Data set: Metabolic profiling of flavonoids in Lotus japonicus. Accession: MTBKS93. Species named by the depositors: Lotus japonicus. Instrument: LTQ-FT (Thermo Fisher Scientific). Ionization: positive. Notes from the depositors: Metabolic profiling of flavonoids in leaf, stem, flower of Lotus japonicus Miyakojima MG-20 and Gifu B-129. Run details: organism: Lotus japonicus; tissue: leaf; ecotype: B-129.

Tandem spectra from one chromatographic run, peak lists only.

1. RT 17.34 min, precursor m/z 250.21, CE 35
101.03 (56), 114.95 (312), 116.13 (31), 117.01 (121), 172.99 (999), 174.00 (128), 175.08 (65), 231.01 (53)

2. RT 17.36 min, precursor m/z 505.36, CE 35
271.29 (999), 326.11 (115), 344.12 (59), 389.11 (62), 415.11 (52), 418.94 (60), 423.96 (100), 438.01 (302), 458.24 (57), 459.14 (133), 460.10 (309), 461.39 (117), 472.86 (57), 479.25 (51), 481.28 (54), 484.05 (65), 486.07 (247), 487.12 (224), 488.11 (109), 488.98 (153), 492.94 (51), 496.07 (57)

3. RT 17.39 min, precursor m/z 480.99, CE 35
438.02 (149), 439.20 (182), 440.00 (999), 441.06 (181), 456.88 (54), 457.60 (151)

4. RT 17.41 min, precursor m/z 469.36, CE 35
213.25 (184), 235.34 (999), 237.16 (97), 297.15 (130), 307.15 (110), 340.28 (137), 342.23 (105), 353.18 (97), 415.33 (150), 421.11 (121), 423.12 (206), 424.17 (207), 425.24 (196), 429.12 (243), 431.27 (104), 450.01 (135), 451.03 (488), 452.07 (388), 453.00 (307), 457.18 (131), 459.92 (109), 460.87 (108)

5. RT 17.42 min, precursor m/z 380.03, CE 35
309.99 (140), 311.03 (387), 311.99 (999), 312.98 (108)

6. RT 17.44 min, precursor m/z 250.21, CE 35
101.00 (46), 114.91 (336), 116.19 (28), 117.06 (118), 173.05 (999), 174.03 (101), 175.01 (79), 231.00 (46)

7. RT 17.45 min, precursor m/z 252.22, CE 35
136.18 (22), 207.05 (999), 208.14 (116), 212.05 (21)

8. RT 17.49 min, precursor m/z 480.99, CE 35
438.00 (215), 438.98 (121), 439.99 (999), 441.00 (178), 455.62 (38), 456.70 (31), 457.49 (142), 458.52 (27)

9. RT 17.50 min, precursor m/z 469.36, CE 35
213.21 (147), 221.13 (110), 235.11 (999), 297.19 (160), 307.14 (219), 343.42 (114), 372.73 (97), 379.25 (109), 419.18 (123), 420.75 (413), 421.45 (157), 422.84 (378), 423.86 (245), 425.10 (411), 427.96 (235), 428.91 (419), 432.93 (117), 450.88 (266), 451.95 (426), 452.92 (131), 457.16 (126), 460.11 (123)

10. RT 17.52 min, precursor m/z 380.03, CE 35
310.01 (164), 311.10 (569), 311.97 (999), 312.97 (141)

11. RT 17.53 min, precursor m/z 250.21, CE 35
101.04 (64), 114.94 (325), 115.97 (24), 117.01 (120), 172.96 (999), 173.99 (117), 175.03 (87), 231.06 (47)

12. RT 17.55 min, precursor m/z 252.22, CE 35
207.09 (999), 208.19 (139), 231.74 (21), 235.04 (22)

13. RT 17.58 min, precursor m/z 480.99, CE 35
438.03 (313), 438.97 (121), 439.97 (999), 440.97 (145), 455.67 (40), 456.81 (54), 457.59 (117), 458.59 (24)

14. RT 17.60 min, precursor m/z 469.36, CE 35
213.23 (95), 235.30 (999), 297.27 (99), 307.19 (119), 340.21 (362), 407.19 (123), 419.40 (164), 420.47 (91), 423.01 (217), 424.23 (312), 425.28 (356), 426.25 (88), 427.94 (126), 429.06 (226), 441.44 (122), 447.24 (131), 448.56 (95), 451.00 (217), 452.05 (187), 453.16 (198), 457.27 (136), 461.92 (90)

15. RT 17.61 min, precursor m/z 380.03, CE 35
250.23 (22), 309.95 (247), 310.98 (434), 311.97 (999), 312.96 (123)

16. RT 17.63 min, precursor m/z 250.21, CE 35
101.04 (44), 114.99 (297), 116.13 (24), 117.08 (93), 172.97 (999), 174.01 (91), 175.05 (69), 230.96 (56)

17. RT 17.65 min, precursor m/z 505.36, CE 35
271.26 (999), 326.15 (70), 343.91 (167), 366.15 (94), 389.13 (95), 399.13 (90), 413.48 (86), 417.04 (84), 437.98 (251), 458.19 (77), 459.12 (156), 460.09 (105), 460.89 (99), 462.92 (114), 480.16 (101), 481.15 (77), 485.32 (86), 486.17 (115), 486.99 (226), 488.25 (241), 490.26 (66), 494.80 (80)

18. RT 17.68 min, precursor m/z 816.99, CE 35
242.10 (102), 244.19 (38), 341.92 (27), 344.10 (89), 346.02 (120), 347.98 (45), 437.99 (466), 439.28 (187), 440.01 (999), 441.14 (189), 441.95 (388), 442.96 (36), 454.84 (30), 455.58 (39), 456.80 (32), 457.47 (90), 459.51 (42), 531.99 (92), 534.04 (178), 536.06 (32), 619.14 (31), 621.18 (31)

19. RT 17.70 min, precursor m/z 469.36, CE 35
233.26 (104), 235.13 (999), 236.97 (171), 294.95 (84), 297.20 (246), 307.12 (204), 323.37 (87), 340.14 (644), 371.36 (110), 377.54 (112), 394.74 (137), 408.30 (139), 419.95 (81), 423.08 (287), 423.92 (317), 425.05 (361), 427.92 (166), 428.95 (226), 448.94 (93), 451.21 (548), 452.17 (353), 453.03 (133)

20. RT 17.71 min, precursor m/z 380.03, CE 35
309.93 (168), 310.96 (402), 311.90 (999), 312.92 (118)

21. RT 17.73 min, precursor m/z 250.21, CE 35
101.04 (59), 115.00 (306), 116.13 (36), 117.12 (107), 173.02 (999), 173.99 (100), 175.02 (77), 231.05 (63)

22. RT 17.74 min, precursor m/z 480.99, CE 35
438.08 (389), 439.35 (214), 440.05 (999), 440.99 (168), 455.60 (50), 456.72 (48), 457.59 (149), 458.69 (29)

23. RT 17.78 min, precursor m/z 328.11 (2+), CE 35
130.07 (475), 198.25 (64), 251.00 (186), 253.02 (95), 254.63 (162), 263.74 (999), 264.80 (64), 283.21 (207), 284.12 (87), 287.82 (141), 296.70 (176), 310.13 (73), 311.11 (67), 319.05 (226), 319.80 (369), 397.12 (696), 398.11 (129), 399.12 (86), 526.12 (579), 527.18 (128), 528.33 (89), 552.21 (67)

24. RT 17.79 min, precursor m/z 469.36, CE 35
235.23 (781), 297.01 (172), 306.95 (166), 340.19 (999), 341.13 (213), 342.09 (155), 347.31 (164), 382.97 (157), 405.52 (156), 423.06 (409), 424.20 (600), 425.13 (348), 427.23 (188), 427.99 (255), 429.08 (213), 434.05 (278), 441.06 (214), 443.51 (245), 451.08 (663), 452.08 (409), 453.15 (528), 460.06 (172)

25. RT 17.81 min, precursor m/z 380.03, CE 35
217.16 (53), 310.01 (170), 311.00 (434), 311.97 (999), 313.02 (122)

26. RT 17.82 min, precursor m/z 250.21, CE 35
101.05 (54), 114.98 (272), 115.99 (24), 117.06 (118), 173.01 (999), 173.99 (111), 174.97 (63), 230.99 (33)

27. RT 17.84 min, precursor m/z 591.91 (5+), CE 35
229.24 (161), 548.89 (260), 553.32 (186), 554.02 (199), 569.19 (157), 574.19 (876), 575.05 (140), 576.16 (133), 579.16 (386), 581.30 (124), 644.29 (131), 667.03 (338), 673.72 (508), 678.19 (999), 682.59 (488), 683.36 (215), 685.88 (417), 706.89 (162), 711.44 (327), 737.65 (615), 738.49 (124), 864.09 (153)

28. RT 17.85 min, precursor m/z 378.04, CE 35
307.98 (51), 308.96 (160), 309.93 (999), 310.91 (134)

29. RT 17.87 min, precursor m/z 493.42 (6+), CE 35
229.29 (154), 427.74 (239), 473.04 (175), 480.35 (162), 481.27 (148), 482.60 (276), 484.78 (286), 532.41 (152), 535.60 (255), 539.37 (709), 542.70 (999), 543.33 (192), 546.42 (719), 548.94 (159), 553.60 (421), 562.36 (494), 565.67 (248), 567.63 (798), 569.21 (959), 570.02 (226), 571.19 (532), 578.76 (355)

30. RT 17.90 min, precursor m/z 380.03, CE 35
217.20 (30), 309.96 (122), 311.00 (423), 312.00 (999), 313.03 (114)

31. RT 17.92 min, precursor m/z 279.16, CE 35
162.87 (40), 180.09 (61), 204.88 (26), 230.62 (24), 237.10 (31), 262.08 (999), 263.10 (121)

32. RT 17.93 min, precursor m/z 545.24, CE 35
284.08 (999), 413.06 (40)

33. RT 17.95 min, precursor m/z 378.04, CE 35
308.04 (57), 309.27 (270), 309.98 (999), 310.96 (148)

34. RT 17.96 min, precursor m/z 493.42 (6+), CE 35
229.23 (197), 405.95 (173), 459.59 (134), 480.31 (198), 480.91 (200), 483.15 (299), 484.96 (135), 513.04 (113), 535.75 (325), 539.35 (791), 542.87 (811), 546.54 (441), 549.12 (208), 553.48 (319), 562.33 (521), 565.91 (378), 567.69 (729), 569.36 (999), 571.22 (628), 578.77 (284), 585.31 (147), 588.62 (170)

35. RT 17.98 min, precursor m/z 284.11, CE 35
86.08 (44), 166.23 (183), 167.16 (83), 184.06 (140), 185.20 (999), 194.99 (46), 201.61 (161), 213.28 (112), 216.52 (58), 220.96 (96), 233.02 (497), 233.97 (325), 235.24 (65), 239.13 (217), 240.19 (84), 247.88 (68), 251.30 (64), 261.98 (121), 264.83 (59), 265.45 (59), 266.95 (242), 274.66 (97)

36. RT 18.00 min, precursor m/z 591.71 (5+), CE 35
229.14 (155), 549.00 (206), 553.56 (288), 569.14 (148), 569.81 (178), 573.01 (116), 574.33 (999), 576.45 (137), 578.73 (299), 581.42 (252), 644.22 (187), 667.12 (131), 673.59 (293), 674.42 (134), 678.15 (973), 682.66 (589), 685.98 (203), 699.99 (99), 706.76 (134), 707.43 (129), 711.36 (273), 737.52 (449)

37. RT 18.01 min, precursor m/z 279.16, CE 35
162.95 (51), 180.13 (61), 237.10 (23), 262.08 (999), 263.12 (99)

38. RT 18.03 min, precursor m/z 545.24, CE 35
284.14 (999), 413.08 (21), 413.74 (39), 480.30 (33), 493.46 (26), 500.61 (41), 502.44 (40)

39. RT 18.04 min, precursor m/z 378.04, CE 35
307.98 (45), 309.07 (203), 309.92 (999), 310.93 (127)

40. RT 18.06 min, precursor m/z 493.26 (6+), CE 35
229.10 (205), 406.15 (192), 463.39 (200), 480.50 (222), 483.00 (209), 484.77 (279), 535.81 (255), 539.26 (494), 542.96 (999), 544.19 (162), 546.20 (393), 548.91 (355), 553.51 (526), 554.38 (194), 562.42 (693), 565.68 (312), 567.57 (676), 568.94 (650), 569.69 (545), 570.99 (292), 579.06 (189), 585.02 (128)

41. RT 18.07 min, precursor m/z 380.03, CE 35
309.98 (143), 310.96 (439), 311.99 (999), 312.95 (133)

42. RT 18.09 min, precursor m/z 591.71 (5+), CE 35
229.22 (159), 549.00 (273), 553.67 (388), 569.94 (127), 574.45 (951), 578.69 (209), 579.46 (164), 581.42 (241), 644.32 (170), 651.67 (116), 667.07 (174), 672.12 (100), 673.40 (179), 674.11 (242), 678.21 (999), 681.42 (121), 682.70 (371), 686.00 (382), 706.91 (213), 711.41 (231), 737.63 (447), 864.11 (202)

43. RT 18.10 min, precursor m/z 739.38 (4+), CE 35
462.93 (250), 672.17 (245), 677.80 (199), 678.46 (149), 685.79 (456), 707.02 (351), 710.74 (127), 711.60 (132), 726.62 (160), 853.80 (151), 854.59 (228), 864.20 (307), 868.69 (156), 898.18 (433), 903.66 (999), 904.38 (655), 909.90 (446), 914.16 (133), 924.32 (243), 934.74 (199), 1007.92 (174), 1016.09 (201)

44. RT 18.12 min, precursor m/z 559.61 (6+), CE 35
493.65 (44), 512.66 (126), 515.62 (514), 534.63 (238), 537.62 (506), 538.92 (51), 542.65 (51), 588.30 (97), 592.11 (560), 595.52 (66), 608.03 (49), 611.65 (46), 614.57 (177), 615.20 (111), 616.07 (46), 618.44 (999), 623.13 (40), 634.00 (68), 641.31 (128), 644.78 (586), 645.75 (58), 678.17 (38)

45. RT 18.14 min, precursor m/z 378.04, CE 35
307.99 (56), 308.99 (151), 309.90 (999), 310.99 (131)

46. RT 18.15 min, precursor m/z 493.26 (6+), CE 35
229.09 (210), 480.60 (220), 483.06 (370), 484.90 (242), 513.12 (138), 535.65 (260), 539.10 (426), 539.79 (138), 542.96 (779), 546.31 (344), 549.07 (154), 553.64 (386), 562.28 (465), 563.19 (170), 565.59 (319), 566.32 (179), 567.55 (346), 568.34 (164), 569.39 (999), 571.17 (446), 578.69 (232), 585.06 (159)

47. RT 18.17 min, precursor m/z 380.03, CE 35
309.98 (224), 310.98 (382), 311.97 (999), 312.95 (109)

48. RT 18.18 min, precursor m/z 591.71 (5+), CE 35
548.89 (459), 553.65 (725), 569.15 (260), 574.33 (981), 575.15 (190), 576.18 (164), 578.82 (337), 579.65 (196), 581.53 (308), 644.14 (306), 651.67 (160), 666.90 (200), 673.31 (250), 674.01 (582), 678.05 (999), 678.80 (456), 682.78 (559), 686.18 (443), 707.05 (332), 711.40 (259), 737.32 (228), 738.02 (547)

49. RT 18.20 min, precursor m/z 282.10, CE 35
120.06 (171), 166.25 (118), 182.04 (222), 182.90 (149), 184.41 (118), 185.24 (190), 195.23 (180), 200.88 (999), 201.94 (270), 222.95 (148), 230.87 (708), 231.54 (406), 232.18 (573), 232.79 (810), 233.95 (312), 235.23 (185), 240.14 (212), 241.13 (99), 247.02 (164), 263.15 (177), 264.31 (446), 265.04 (286)

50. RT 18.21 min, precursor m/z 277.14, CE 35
140.13 (35), 145.00 (49), 162.85 (216), 180.08 (178), 237.01 (74), 260.02 (999), 261.05 (98)

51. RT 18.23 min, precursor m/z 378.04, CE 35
308.02 (43), 308.97 (137), 309.94 (999), 310.88 (119)

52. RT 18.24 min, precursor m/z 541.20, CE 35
282.10 (999), 408.82 (75), 409.71 (485), 410.80 (188), 411.80 (26), 491.28 (119), 492.12 (22), 497.87 (31), 509.67 (42), 525.56 (61)

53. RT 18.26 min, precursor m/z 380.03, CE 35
309.98 (159), 311.10 (558), 311.96 (999), 312.92 (153)

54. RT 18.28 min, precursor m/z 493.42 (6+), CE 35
229.16 (134), 406.58 (137), 463.37 (151), 481.53 (177), 483.19 (191), 484.61 (437), 535.82 (266), 539.19 (464), 542.88 (942), 546.40 (412), 549.08 (310), 553.59 (409), 558.86 (206), 562.20 (306), 565.67 (237), 567.81 (999), 569.15 (825), 569.97 (192), 571.19 (205), 574.48 (128), 578.84 (324), 584.96 (200)

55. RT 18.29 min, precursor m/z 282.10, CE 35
86.33 (107), 147.94 (111), 166.16 (125), 184.11 (108), 185.02 (331), 200.91 (999), 211.48 (147), 224.11 (134), 231.21 (440), 232.42 (898), 233.17 (761), 234.20 (520), 235.81 (188), 240.32 (361), 241.18 (221), 246.16 (118), 247.08 (150), 250.14 (274), 263.06 (122), 264.23 (192), 264.95 (489), 272.33 (110)

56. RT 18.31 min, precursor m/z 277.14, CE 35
140.19 (27), 144.95 (47), 162.91 (208), 180.13 (166), 237.05 (82), 260.04 (999), 261.02 (49)

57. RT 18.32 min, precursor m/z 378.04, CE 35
307.95 (51), 309.13 (225), 309.93 (999), 310.91 (125)

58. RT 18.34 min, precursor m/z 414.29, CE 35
166.14 (222), 173.01 (62), 249.01 (999), 250.11 (31), 345.80 (22)

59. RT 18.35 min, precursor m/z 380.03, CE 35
309.97 (152), 310.98 (420), 311.97 (999), 313.05 (118)

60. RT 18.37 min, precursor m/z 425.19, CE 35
166.06 (999), 229.07 (40), 294.69 (34), 295.73 (73), 344.23 (27), 414.56 (32)
